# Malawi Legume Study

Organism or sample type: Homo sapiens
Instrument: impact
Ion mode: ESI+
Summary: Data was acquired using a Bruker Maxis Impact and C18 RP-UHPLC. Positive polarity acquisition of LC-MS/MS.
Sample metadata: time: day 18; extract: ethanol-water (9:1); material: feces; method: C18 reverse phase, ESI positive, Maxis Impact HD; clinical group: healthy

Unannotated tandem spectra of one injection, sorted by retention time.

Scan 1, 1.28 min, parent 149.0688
ions = [
    (139.0066, 220),
    (137.9970, 263),
    (130.0446, 285),
    (117.0360, 263),
    (105.0696, 296),
    (105.0323, 999),
    (104.0076, 329),
    (101.0169, 318),
    (89.0611, 209)
]

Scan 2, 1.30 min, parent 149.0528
ions = [
    (140.9413, 139),
    (135.9910, 252),
    (132.0126, 148),
    (131.9925, 182),
    (130.0081, 226),
    (105.0359, 999),
    (99.0031, 174),
    (89.0842, 269),
    (84.9583, 165),
    (84.0458, 165)
]

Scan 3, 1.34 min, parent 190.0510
ions = [
    (190.0477, 683),
    (188.0295, 105),
    (182.0341, 105),
    (181.0128, 83),
    (167.0470, 89),
    (165.1000, 77),
    (163.0590, 147),
    (162.0587, 999),
    (153.0494, 140),
    (151.1091, 118),
    (144.0425, 169),
    (139.9873, 93),
    (131.0015, 73),
    (121.9683, 77),
    (120.0798, 96),
    (112.9971, 86),
    (101.0572, 99),
    (97.9930, 175)
]

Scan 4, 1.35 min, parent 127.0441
ions = [
    (108.0410, 173),
    (102.9666, 147),
    (86.8797, 135),
    (85.9625, 147),
    (85.0281, 160),
    (84.9591, 999),
    (84.9432, 154)
]

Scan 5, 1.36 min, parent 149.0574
ions = [
    (149.0598, 999),
    (132.0067, 39),
    (129.1681, 86),
    (126.0131, 46),
    (122.0204, 143),
    (121.0604, 65),
    (115.9990, 51),
    (106.0136, 76),
    (105.0313, 245),
    (83.9292, 65)
]

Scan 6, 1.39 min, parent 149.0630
ions = [
    (149.0608, 999),
    (132.0295, 30),
    (131.9920, 30),
    (130.0884, 30),
    (121.0276, 25),
    (115.0395, 23),
    (105.0278, 56),
    (100.0767, 30),
    (99.0040, 23),
    (97.0214, 43),
    (84.9620, 29),
    (84.0427, 32),
    (79.0573, 20),
    (78.0447, 33)
]

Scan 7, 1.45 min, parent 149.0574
ions = [
    (149.0605, 999),
    (136.9812, 62),
    (132.0038, 49),
    (122.0196, 40),
    (117.0211, 62),
    (106.0368, 80),
    (105.0351, 330),
    (97.9914, 54),
    (93.9344, 40),
    (84.9588, 38)
]

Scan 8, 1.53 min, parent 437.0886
ions = [
    (419.1291, 63),
    (417.6746, 87),
    (417.0900, 63),
    (413.0062, 63),
    (400.1324, 60),
    (383.4603, 79),
    (358.1485, 71),
    (334.0958, 58),
    (323.1291, 66),
    (318.0834, 73),
    (282.0267, 244),
    (264.0146, 81),
    (252.0322, 139),
    (244.9889, 73),
    (230.0420, 999),
    (230.0117, 115),
    (190.0495, 71),
    (140.9970, 68)
]

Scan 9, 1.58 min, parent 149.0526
ions = [
    (132.0996, 264),
    (132.0011, 279),
    (130.0406, 514),
    (105.0312, 999),
    (77.0425, 308)
]

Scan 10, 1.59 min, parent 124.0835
ions = [
    (124.0873, 999),
    (122.0227, 64),
    (102.9722, 61),
    (84.9576, 82)
]

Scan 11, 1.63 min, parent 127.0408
ions = [
    (127.0393, 999),
    (120.9825, 38),
    (114.0436, 74),
    (111.9692, 47),
    (108.0480, 80),
    (103.9563, 34),
    (102.9700, 89),
    (101.9846, 55),
    (99.0455, 55),
    (85.0300, 47),
    (84.9599, 667)
]

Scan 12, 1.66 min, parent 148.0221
ions = [
    (145.0417, 317),
    (128.9998, 366),
    (126.0622, 475),
    (124.0164, 317),
    (105.0334, 999),
    (94.9122, 195)
]

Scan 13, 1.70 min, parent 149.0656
ions = [
    (126.9760, 467),
    (122.0079, 480),
    (111.0444, 311),
    (105.0331, 999),
    (104.9888, 311),
    (97.0066, 441)
]

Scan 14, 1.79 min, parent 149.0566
ions = [
    (149.0596, 999),
    (147.0559, 31),
    (134.0419, 35),
    (131.9714, 22),
    (130.0884, 29),
    (130.0405, 30),
    (122.0197, 37),
    (113.0298, 38),
    (107.0231, 36),
    (106.0399, 37),
    (105.0326, 166),
    (100.0156, 42),
    (97.0641, 27),
    (97.0280, 44),
    (88.0231, 66),
    (84.9562, 21)
]

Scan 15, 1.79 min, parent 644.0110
ions = [
    (644.0103, 999),
    (640.2825, 56),
    (562.8649, 47),
    (511.0026, 44),
    (508.9662, 47),
    (446.9728, 44),
    (434.0614, 42),
    (417.9964, 68),
    (410.8638, 42),
    (400.9800, 44),
    (397.3301, 49),
    (351.0421, 49),
    (327.0724, 49),
    (310.9179, 42),
    (307.1560, 42),
    (267.0428, 44),
    (241.1068, 61),
    (218.9604, 42)
]

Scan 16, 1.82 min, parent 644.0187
ions = [
    (644.0110, 999),
    (641.7972, 87),
    (641.0068, 164),
    (615.0496, 87),
    (609.3376, 75),
    (574.0366, 82),
    (489.7151, 62),
    (484.0809, 62),
    (483.1545, 67),
    (463.1054, 72),
    (441.0236, 72),
    (400.9622, 65),
    (377.0022, 65),
    (357.2371, 85),
    (348.0734, 60),
    (339.0955, 67),
    (245.9953, 112),
    (122.8592, 80)
]

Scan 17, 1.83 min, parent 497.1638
ions = [
    (497.1648, 999),
    (413.1508, 96),
    (402.0328, 107),
    (378.0570, 73),
    (371.0557, 135),
    (348.1920, 76),
    (287.1376, 68),
    (285.0713, 68),
    (271.0182, 84),
    (261.0524, 68),
    (230.9115, 90),
    (219.8187, 70),
    (215.1419, 96),
    (198.0912, 113),
    (196.1369, 76),
    (156.1214, 76),
    (132.0567, 68),
    (109.1037, 87)
]

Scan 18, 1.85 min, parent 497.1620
ions = [
    (497.1613, 999),
    (483.1873, 53),
    (464.6613, 60),
    (451.2854, 53),
    (401.3170, 53),
    (397.6866, 51),
    (382.0885, 90),
    (365.1231, 165),
    (351.9774, 51),
    (317.0808, 77),
    (310.0995, 58),
    (305.1541, 81),
    (255.0964, 62),
    (232.9868, 51),
    (203.0699, 71),
    (188.0048, 73),
    (173.0206, 62),
    (141.0715, 68)
]

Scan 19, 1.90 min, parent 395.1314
ions = [
    (395.1262, 999),
    (393.0726, 95),
    (379.0258, 98),
    (375.0977, 86),
    (338.1107, 81),
    (337.1050, 137),
    (328.1706, 81),
    (327.9360, 110),
    (323.0836, 92),
    (323.0456, 107),
    (310.6856, 113),
    (288.0510, 89),
    (234.0681, 92),
    (214.0207, 89),
    (211.1257, 98),
    (161.0597, 98),
    (123.0463, 95),
    (84.0455, 92)
]

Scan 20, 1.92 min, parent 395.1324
ions = [
    (395.1332, 999),
    (393.1121, 112),
    (383.0228, 74),
    (377.3472, 71),
    (364.1078, 77),
    (348.9830, 110),
    (347.0409, 71),
    (341.6775, 74),
    (303.0515, 71),
    (299.9840, 104),
    (251.0162, 80),
    (234.9852, 91),
    (232.9367, 69),
    (215.0722, 80),
    (196.9356, 77),
    (187.1409, 77),
    (185.1277, 74),
    (153.0423, 82)
]

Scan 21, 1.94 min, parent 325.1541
ions = [
    (325.1516, 999),
    (314.0760, 102),
    (280.0641, 112),
    (260.0240, 99),
    (248.7966, 106),
    (241.8274, 143),
    (235.1002, 119),
    (206.1105, 102),
    (206.0777, 130),
    (182.0901, 116),
    (181.0853, 825),
    (164.0671, 82),
    (155.0760, 89),
    (138.0640, 82),
    (125.0953, 102),
    (111.0786, 89),
    (88.0516, 82),
    (86.1004, 106)
]

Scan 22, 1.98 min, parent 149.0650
ions = [
    (142.9428, 150),
    (137.0054, 112),
    (128.0186, 112),
    (105.0334, 999),
    (88.9502, 131),
    (81.0704, 119)
]

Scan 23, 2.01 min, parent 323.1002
ions = [
    (323.1006, 999),
    (308.1017, 80),
    (300.9509, 95),
    (289.2320, 108),
    (276.0023, 80),
    (260.0481, 102),
    (241.0321, 153),
    (204.8741, 76),
    (194.0255, 95),
    (190.0147, 83),
    (181.0858, 83),
    (177.0612, 102),
    (163.0876, 95),
    (148.1072, 76),
    (148.0347, 86),
    (147.1165, 80),
    (143.9948, 86),
    (110.0679, 89)
]

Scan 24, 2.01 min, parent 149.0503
ions = [
    (132.0039, 191),
    (130.0882, 160),
    (122.0218, 160),
    (105.0332, 999),
    (105.0003, 213),
    (89.0132, 305),
    (88.0242, 183)
]

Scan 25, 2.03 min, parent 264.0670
ions = [
    (264.0641, 999),
    (251.0200, 75),
    (245.1241, 122),
    (232.0028, 85),
    (218.1087, 97),
    (214.9746, 107),
    (199.0354, 113),
    (189.0871, 75),
    (177.0564, 91),
    (173.0137, 53),
    (162.0238, 79),
    (120.0818, 63),
    (117.0739, 82),
    (84.0815, 63)
]

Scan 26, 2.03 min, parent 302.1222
ions = [
    (302.1209, 310),
    (283.1088, 231),
    (281.0829, 157),
    (274.9887, 167),
    (260.1104, 199),
    (259.1094, 999),
    (242.0857, 139),
    (241.1005, 351),
    (225.0336, 134),
    (217.0986, 208),
    (216.0258, 148),
    (200.0716, 712),
    (199.0816, 217),
    (183.0649, 217),
    (183.0398, 213),
    (172.0719, 291),
    (152.9218, 171),
    (132.1033, 130)
]

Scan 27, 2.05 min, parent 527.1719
ions = [
    (527.1724, 999),
    (494.9325, 95),
    (469.9506, 78),
    (455.5193, 83),
    (438.0934, 104),
    (415.6888, 104),
    (407.2436, 86),
    (375.7197, 89),
    (365.9105, 86),
    (348.0487, 95),
    (318.1030, 101),
    (317.0820, 161),
    (284.7359, 78),
    (283.1169, 118),
    (240.0662, 86),
    (232.0685, 107),
    (193.0034, 89),
    (185.0465, 101)
]

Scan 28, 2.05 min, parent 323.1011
ions = [
    (323.1021, 999),
    (320.1283, 61),
    (308.0423, 48),
    (301.0215, 134),
    (281.0123, 52),
    (278.9849, 73),
    (272.0080, 67),
    (263.0666, 54),
    (259.0616, 73),
    (251.1184, 50),
    (251.0777, 58),
    (238.0414, 52),
    (232.0195, 61),
    (228.9337, 52),
    (202.1085, 56),
    (177.0547, 98),
    (146.0327, 58),
    (127.1480, 50)
]

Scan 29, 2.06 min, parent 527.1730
ions = [
    (527.1704, 999),
    (447.3594, 79),
    (437.0099, 72),
    (431.1245, 128),
    (401.9833, 91),
    (391.0408, 72),
    (355.0894, 69),
    (351.0627, 84),
    (341.0804, 81),
    (326.0471, 69),
    (298.0118, 69),
    (294.9744, 69),
    (244.0238, 69),
    (237.0189, 76),
    (232.0717, 72),
    (167.0188, 74),
    (145.0526, 69),
    (113.0182, 89)
]

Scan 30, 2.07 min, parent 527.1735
ions = [
    (527.1751, 999),
    (521.0610, 82),
    (497.1397, 79),
    (452.4437, 97),
    (451.1986, 82),
    (367.0819, 120),
    (333.6605, 103),
    (317.0786, 367),
    (297.0683, 73),
    (294.9077, 82),
    (293.1037, 82),
    (253.0285, 106),
    (232.0786, 153),
    (210.8974, 94),
    (189.0846, 71),
    (185.0399, 82),
    (175.1049, 71),
    (127.0382, 97)
]

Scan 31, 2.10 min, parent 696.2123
ions = [
    (696.2144, 999),
    (658.4164, 105),
    (565.0062, 108),
    (505.1309, 167),
    (481.1296, 95),
    (458.4018, 105),
    (445.3913, 105),
    (444.1550, 92),
    (425.9142, 92),
    (385.0970, 157),
    (378.0920, 174),
    (367.0853, 138),
    (355.0867, 92),
    (348.0714, 92),
    (340.2202, 92),
    (336.0835, 121),
    (321.0727, 82),
    (318.1351, 88)
]

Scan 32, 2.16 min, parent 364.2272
ions = [
    (364.2236, 999),
    (332.0740, 309),
    (323.0874, 198),
    (295.1395, 228),
    (283.1351, 242),
    (273.0745, 228),
    (265.1691, 198),
    (260.8952, 169),
    (247.9665, 184),
    (236.0308, 213),
    (235.1150, 198),
    (234.1120, 543),
    (193.0921, 176),
    (177.0554, 940),
    (177.0291, 184),
    (145.0305, 353),
    (130.0836, 220),
    (112.8430, 287)
]

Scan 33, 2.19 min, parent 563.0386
ions = [
    (536.2601, 64),
    (517.0142, 60),
    (494.8765, 54),
    (480.4836, 52),
    (476.0352, 52),
    (439.1996, 85),
    (363.0126, 70),
    (327.1109, 54),
    (311.0240, 128),
    (295.0183, 138),
    (294.0158, 246),
    (293.0130, 999),
    (268.9613, 54),
    (238.0415, 74),
    (231.9403, 56),
    (227.0651, 58),
    (213.0521, 58),
    (178.0028, 50)
]

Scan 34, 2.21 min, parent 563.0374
ions = [
    (459.9377, 78),
    (439.1753, 128),
    (400.1921, 78),
    (367.0034, 92),
    (339.9146, 83),
    (337.1195, 97),
    (312.9680, 83),
    (311.0189, 117),
    (295.0178, 150),
    (294.0213, 462),
    (293.0131, 999),
    (290.0319, 75),
    (271.0415, 89),
    (252.0026, 83),
    (228.9647, 103),
    (209.9609, 89),
    (163.0637, 92),
    (156.0137, 81)
]

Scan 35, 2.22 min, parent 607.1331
ions = [
    (586.2340, 93),
    (576.6137, 86),
    (569.1658, 73),
    (496.9384, 78),
    (478.1136, 106),
    (406.1744, 68),
    (383.2650, 98),
    (363.0089, 86),
    (338.1080, 394),
    (337.1038, 999),
    (334.0998, 78),
    (299.0572, 71),
    (297.1346, 66),
    (232.9619, 103),
    (231.9959, 73),
    (227.0671, 83),
    (185.0941, 73),
    (163.0346, 66)
]

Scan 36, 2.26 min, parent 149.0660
ions = [
    (146.0604, 252),
    (131.0523, 175),
    (129.9871, 349),
    (125.0260, 349),
    (122.0231, 233),
    (120.0800, 252),
    (115.0408, 213),
    (105.0331, 999)
]

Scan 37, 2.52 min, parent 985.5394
ions = [
    (910.2869, 80),
    (891.1013, 114),
    (850.0808, 77),
    (741.1573, 108),
    (729.7771, 108),
    (666.7195, 94),
    (641.5623, 97),
    (617.9713, 74),
    (587.7375, 83),
    (539.3592, 74),
    (494.2905, 362),
    (493.2810, 999),
    (489.9919, 77),
    (473.1530, 74),
    (464.2459, 151),
    (419.2133, 97),
    (265.0885, 200),
    (119.0499, 80)
]

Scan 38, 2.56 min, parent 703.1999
ions = [
    (703.2067, 378),
    (645.0122, 182),
    (644.0159, 340),
    (563.6103, 103),
    (559.9208, 101),
    (547.0252, 93),
    (491.4318, 98),
    (442.1111, 144),
    (405.0530, 98),
    (387.0628, 95),
    (353.1068, 95),
    (352.1078, 286),
    (334.1041, 128),
    (208.0582, 490),
    (190.0549, 150),
    (162.0556, 999),
    (125.8471, 109),
    (93.1062, 87)
]

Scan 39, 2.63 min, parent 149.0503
ions = [
    (132.0004, 143),
    (124.0837, 137),
    (105.0347, 999),
    (98.9556, 199),
    (88.9455, 106)
]

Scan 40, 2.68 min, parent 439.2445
ions = [
    (439.2409, 329),
    (423.1705, 54),
    (323.0890, 131),
    (296.0985, 59),
    (293.2021, 111),
    (292.2031, 683),
    (275.1723, 96),
    (274.1925, 93),
    (256.0598, 58),
    (221.1295, 83),
    (218.1153, 117),
    (205.1085, 190),
    (204.1015, 696),
    (149.0429, 56),
    (148.0499, 96),
    (147.0445, 999),
    (129.1360, 78),
    (119.0488, 78)
]

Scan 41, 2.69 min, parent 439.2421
ions = [
    (439.2421, 258),
    (422.1591, 99),
    (323.0957, 104),
    (294.2185, 53),
    (293.2111, 174),
    (292.2055, 589),
    (276.1826, 96),
    (275.1767, 170),
    (274.1892, 98),
    (256.0637, 45),
    (218.1212, 66),
    (205.1085, 51),
    (204.1015, 295),
    (203.1152, 57),
    (201.0557, 77),
    (177.0502, 42),
    (147.0448, 999),
    (119.0502, 74)
]

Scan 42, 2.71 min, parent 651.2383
ions = [
    (651.2430, 132),
    (622.0146, 62),
    (562.1137, 44),
    (503.9836, 50),
    (488.3738, 46),
    (454.0531, 47),
    (401.1151, 47),
    (385.1170, 50),
    (359.9333, 44),
    (359.1080, 47),
    (357.1606, 59),
    (339.1167, 73),
    (338.1045, 229),
    (337.1035, 999),
    (308.1951, 49),
    (214.9935, 47),
    (208.0133, 73),
    (182.0311, 62)
]

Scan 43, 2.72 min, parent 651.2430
ions = [
    (651.2367, 110),
    (338.1602, 62),
    (338.1111, 102),
    (337.1046, 999),
    (326.0509, 46),
    (315.0535, 51),
    (308.1881, 41),
    (239.0324, 41),
    (220.1025, 41),
    (182.0240, 45)
]

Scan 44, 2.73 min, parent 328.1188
ions = [
    (148.0458, 145),
    (147.0446, 999),
    (119.0499, 102)
]

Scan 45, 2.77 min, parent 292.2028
ions = [
    (292.2049, 999),
    (276.1809, 40),
    (276.0998, 45),
    (275.1758, 324),
    (265.0168, 49),
    (255.0187, 44),
    (222.1356, 70),
    (221.1264, 125),
    (205.0989, 136),
    (205.0364, 40),
    (204.1032, 306),
    (204.0564, 45),
    (200.9606, 59),
    (171.0562, 45),
    (161.0089, 40),
    (148.0517, 64),
    (147.0455, 611),
    (119.0491, 73)
]

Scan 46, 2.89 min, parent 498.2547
ions = [
    (498.2598, 999),
    (480.0526, 56),
    (476.0857, 50),
    (330.9923, 45),
    (323.2201, 124),
    (322.2103, 225),
    (305.1833, 78),
    (235.1219, 107),
    (234.1161, 328),
    (215.0294, 46),
    (179.0606, 45),
    (178.0579, 64),
    (177.0545, 843),
    (177.0267, 56),
    (149.0608, 94),
    (145.0270, 265),
    (129.1401, 56),
    (117.0337, 93)
]

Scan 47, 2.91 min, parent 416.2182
ions = [
    (416.2194, 999),
    (396.9181, 93),
    (377.0271, 102),
    (364.0836, 93),
    (355.8868, 93),
    (333.1642, 93),
    (332.0770, 99),
    (314.7453, 93),
    (295.1651, 93),
    (294.1602, 505),
    (293.1392, 227),
    (275.1356, 120),
    (195.9653, 93),
    (193.0946, 153),
    (163.0365, 135),
    (136.0760, 132),
    (132.0795, 242),
    (116.0673, 96)
]

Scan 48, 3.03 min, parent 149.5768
ions = [
    (144.9829, 317),
    (132.1033, 285),
    (122.0187, 999),
    (106.0359, 412),
    (105.0352, 951),
    (104.8655, 492),
    (80.9937, 317)
]

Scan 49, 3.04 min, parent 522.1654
ions = [
    (522.1593, 84),
    (345.1100, 240),
    (337.1127, 92),
    (178.0537, 88),
    (177.1342, 49),
    (177.0555, 999),
    (149.0591, 59),
    (145.0300, 217)
]

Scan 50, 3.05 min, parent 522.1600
ions = [
    (522.1620, 111),
    (487.1613, 44),
    (371.0905, 58),
    (345.1125, 130),
    (291.1489, 42),
    (178.0567, 175),
    (177.0545, 999),
    (177.0262, 87),
    (149.0601, 58),
    (145.0281, 270),
    (117.0360, 51)
]

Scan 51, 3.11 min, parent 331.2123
ions = [
    (329.1953, 126),
    (312.1996, 70),
    (297.1143, 81),
    (296.9861, 67),
    (279.0680, 101),
    (271.1595, 87),
    (243.0928, 67),
    (238.0944, 81),
    (235.1107, 73),
    (212.1311, 112),
    (196.8987, 67),
    (183.0817, 79),
    (166.0945, 174),
    (149.0606, 999),
    (144.0910, 67),
    (136.9211, 76),
    (86.0981, 73),
    (81.0665, 70)
]

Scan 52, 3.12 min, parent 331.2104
ions = [
    (331.2092, 999),
    (329.1960, 96),
    (317.1897, 28),
    (253.0462, 24),
    (239.0617, 28),
    (197.9906, 22),
    (189.0036, 25),
    (187.1152, 22),
    (165.0913, 24),
    (150.0665, 21),
    (149.0598, 386),
    (149.0353, 34),
    (148.1209, 22),
    (141.0046, 33),
    (121.0175, 24),
    (116.0568, 25),
    (109.0665, 34),
    (105.0348, 27)
]

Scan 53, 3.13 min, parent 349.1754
ions = [
    (347.1711, 72),
    (327.3991, 103),
    (300.1373, 63),
    (274.9136, 63),
    (249.9680, 99),
    (246.9241, 63),
    (223.0137, 79),
    (209.0757, 92),
    (184.1116, 106),
    (182.0794, 918),
    (181.9579, 70),
    (164.0714, 999),
    (147.0428, 72),
    (136.0743, 259),
    (136.0414, 63),
    (119.0508, 63),
    (96.0809, 70),
    (87.0467, 70)
]

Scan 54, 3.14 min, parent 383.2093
ions = [
    (383.2046, 714),
    (381.2050, 126),
    (368.0218, 114),
    (357.0468, 97),
    (343.1981, 114),
    (323.1418, 91),
    (319.0683, 94),
    (295.1947, 81),
    (275.0179, 94),
    (260.1370, 331),
    (259.1314, 999),
    (258.1245, 214),
    (255.0665, 97),
    (199.1140, 146),
    (198.0284, 101),
    (165.9936, 84),
    (159.0095, 149),
    (103.0379, 101)
]

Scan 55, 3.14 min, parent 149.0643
ions = [
    (149.0612, 999),
    (130.0866, 73),
    (126.9818, 66),
    (117.0252, 52),
    (108.9554, 63),
    (105.0340, 236)
]

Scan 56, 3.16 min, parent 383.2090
ions = [
    (383.2062, 642),
    (300.0562, 91),
    (295.1436, 94),
    (260.1335, 263),
    (259.1330, 999),
    (259.0100, 94),
    (252.0551, 101),
    (244.1130, 101),
    (241.0966, 143),
    (239.8736, 114),
    (237.1684, 126),
    (234.0690, 107),
    (226.0999, 149),
    (186.1002, 143),
    (185.0886, 146),
    (177.0255, 97),
    (161.1204, 91),
    (111.0140, 97)
]

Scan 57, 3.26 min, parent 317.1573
ions = [
    (317.1547, 65),
    (271.1409, 69),
    (215.0597, 41),
    (194.0836, 141),
    (163.0228, 44),
    (150.0631, 124),
    (149.0601, 999),
    (148.0782, 70),
    (136.0764, 84),
    (134.0593, 42),
    (105.0324, 86)
]

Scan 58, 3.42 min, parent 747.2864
ions = [
    (745.4196, 57),
    (570.0741, 63),
    (468.0931, 61),
    (456.0930, 57),
    (437.9699, 57),
    (434.1760, 90),
    (433.1738, 999),
    (433.1278, 136),
    (391.4056, 55),
    (391.0905, 75),
    (371.9788, 81),
    (362.9664, 67),
    (339.0889, 55),
    (290.1104, 59),
    (186.0388, 73),
    (126.0575, 61),
    (120.0851, 57),
    (110.0732, 110)
]

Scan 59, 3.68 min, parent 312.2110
ions = [
    (310.2051, 140),
    (298.1610, 87),
    (289.0752, 84),
    (277.2150, 81),
    (276.0094, 81),
    (274.1151, 90),
    (273.0591, 87),
    (255.1145, 87),
    (253.1324, 133),
    (247.1434, 87),
    (246.0343, 87),
    (237.1034, 109),
    (229.0693, 78),
    (209.1237, 78),
    (208.1025, 93),
    (149.0608, 999),
    (86.0342, 115),
    (85.1050, 99)
]

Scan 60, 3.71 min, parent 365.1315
ions = [
    (363.1122, 557),
    (347.1383, 557),
    (346.1580, 557),
    (337.1460, 519),
    (326.9893, 500),
    (299.1384, 538),
    (287.0575, 999),
    (258.1336, 576),
    (257.1520, 692),
    (257.1184, 750),
    (252.9364, 711),
    (252.0653, 519),
    (243.0979, 711),
    (238.1091, 711),
    (181.0569, 519),
    (168.0570, 538),
    (120.0807, 500),
    (97.0948, 673)
]

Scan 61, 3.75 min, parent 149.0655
ions = [
    (131.0931, 405),
    (128.0173, 304),
    (120.0258, 333),
    (105.0343, 999),
    (95.0494, 304),
    (88.9591, 536)
]

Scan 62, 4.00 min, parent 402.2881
ions = [
    (402.2860, 999),
    (382.0284, 166),
    (378.9861, 86),
    (366.9963, 195),
    (351.2393, 172),
    (312.0170, 86),
    (304.1642, 89),
    (293.1344, 109),
    (285.9579, 150),
    (269.0363, 83),
    (265.0990, 105),
    (248.1677, 86),
    (198.1570, 115),
    (185.1382, 80),
    (181.1311, 105),
    (163.1417, 115),
    (145.0954, 86),
    (144.0978, 83)
]

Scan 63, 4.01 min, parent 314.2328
ions = [
    (312.2289, 79),
    (255.1546, 53),
    (255.1215, 42),
    (241.1949, 40),
    (233.0538, 40),
    (231.1370, 44),
    (225.1992, 45),
    (169.1123, 47),
    (150.0631, 97),
    (149.0594, 999),
    (123.1201, 42),
    (113.0548, 40),
    (105.0310, 126),
    (100.1096, 44),
    (85.0287, 441)
]

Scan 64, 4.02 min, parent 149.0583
ions = [
    (149.0585, 999),
    (133.0789, 51),
    (130.0092, 53),
    (105.0346, 360),
    (104.0089, 56),
    (95.0495, 83)
]

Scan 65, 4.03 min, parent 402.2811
ions = [
    (402.2852, 999),
    (400.3173, 143),
    (335.9911, 123),
    (297.2074, 106),
    (292.7717, 126),
    (284.8982, 95),
    (257.0437, 95),
    (254.1089, 95),
    (254.0684, 102),
    (226.9517, 95),
    (199.1606, 112),
    (174.1158, 112),
    (163.1437, 95),
    (163.0715, 95),
    (155.1410, 256),
    (137.1352, 95),
    (130.0871, 99),
    (128.0621, 102)
]

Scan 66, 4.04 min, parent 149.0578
ions = [
    (149.0599, 999),
    (147.0257, 60),
    (132.0793, 47),
    (132.0061, 47),
    (107.0219, 44),
    (106.0336, 57),
    (105.0339, 210),
    (104.0093, 31),
    (98.9988, 60)
]

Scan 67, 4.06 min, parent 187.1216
ions = [
    (187.1218, 999),
    (181.1258, 105),
    (177.0172, 157),
    (171.0932, 69),
    (167.0508, 115),
    (165.9837, 56),
    (165.0330, 95),
    (164.0616, 108),
    (163.1125, 79),
    (163.0039, 79),
    (156.0738, 105),
    (154.9662, 79),
    (153.0818, 85),
    (143.9982, 69),
    (127.0752, 69),
    (120.9681, 85),
    (102.9601, 115)
]

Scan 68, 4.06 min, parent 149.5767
ions = [
    (148.0518, 428),
    (138.0012, 410),
    (121.1048, 464),
    (121.0297, 303),
    (118.9828, 428),
    (114.0913, 410),
    (109.0770, 392),
    (105.0694, 321),
    (105.0332, 999),
    (99.0050, 357),
    (91.0459, 285)
]

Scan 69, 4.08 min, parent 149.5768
ions = [
    (144.9857, 533),
    (131.9732, 300),
    (105.0341, 999),
    (99.0042, 400)
]

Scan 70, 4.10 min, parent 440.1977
ions = [
    (438.2382, 97),
    (426.8528, 79),
    (419.0140, 82),
    (359.0719, 76),
    (342.1412, 131),
    (333.9493, 97),
    (313.1010, 82),
    (296.0558, 82),
    (293.1465, 106),
    (292.0801, 79),
    (242.2494, 82),
    (204.0752, 88),
    (178.0705, 85),
    (177.0564, 999),
    (149.0601, 73),
    (145.0315, 210),
    (143.0874, 79),
    (115.0887, 88)
]

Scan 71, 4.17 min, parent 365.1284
ions = [
    (363.1823, 571),
    (358.2723, 489),
    (357.6740, 550),
    (328.9631, 999),
    (306.8949, 632),
    (305.1850, 550),
    (303.1180, 530),
    (298.7758, 571),
    (293.9748, 612),
    (293.2057, 469),
    (264.0805, 713),
    (245.9482, 550),
    (234.9331, 550),
    (220.0757, 510),
    (177.0518, 632),
    (149.0251, 612),
    (140.0313, 530),
    (121.0994, 469)
]

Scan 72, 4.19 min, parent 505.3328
ions = [
    (505.3332, 999),
    (467.2013, 66),
    (445.0736, 92),
    (435.0449, 69),
    (432.1677, 71),
    (405.0751, 121),
    (368.3102, 76),
    (339.7684, 82),
    (316.0979, 66),
    (291.0812, 74),
    (281.8972, 71),
    (237.0845, 79),
    (231.0340, 69),
    (203.1764, 84),
    (180.1304, 74),
    (140.0692, 84),
    (130.0804, 87),
    (111.1204, 84)
]

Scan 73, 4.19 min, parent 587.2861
ions = [
    (587.2929, 620),
    (585.3227, 121),
    (585.2549, 151),
    (465.2303, 125),
    (464.2183, 289),
    (463.2235, 175),
    (462.2039, 201),
    (462.1640, 107),
    (406.2057, 133),
    (346.1913, 154),
    (344.1705, 225),
    (344.1433, 99),
    (343.1677, 999),
    (333.1810, 97),
    (331.1663, 166),
    (316.1538, 118),
    (301.1503, 99),
    (252.1336, 95)
]

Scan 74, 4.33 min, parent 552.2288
ions = [
    (538.3443, 110),
    (531.2031, 132),
    (530.2789, 107),
    (530.2229, 443),
    (529.2137, 999),
    (512.2048, 327),
    (511.1962, 405),
    (493.1704, 157),
    (449.2488, 132),
    (431.2518, 364),
    (414.2387, 232),
    (413.2392, 663),
    (395.2245, 148),
    (393.2105, 119),
    (337.0863, 122),
    (316.0609, 110),
    (229.2122, 122),
    (135.1261, 122)
]
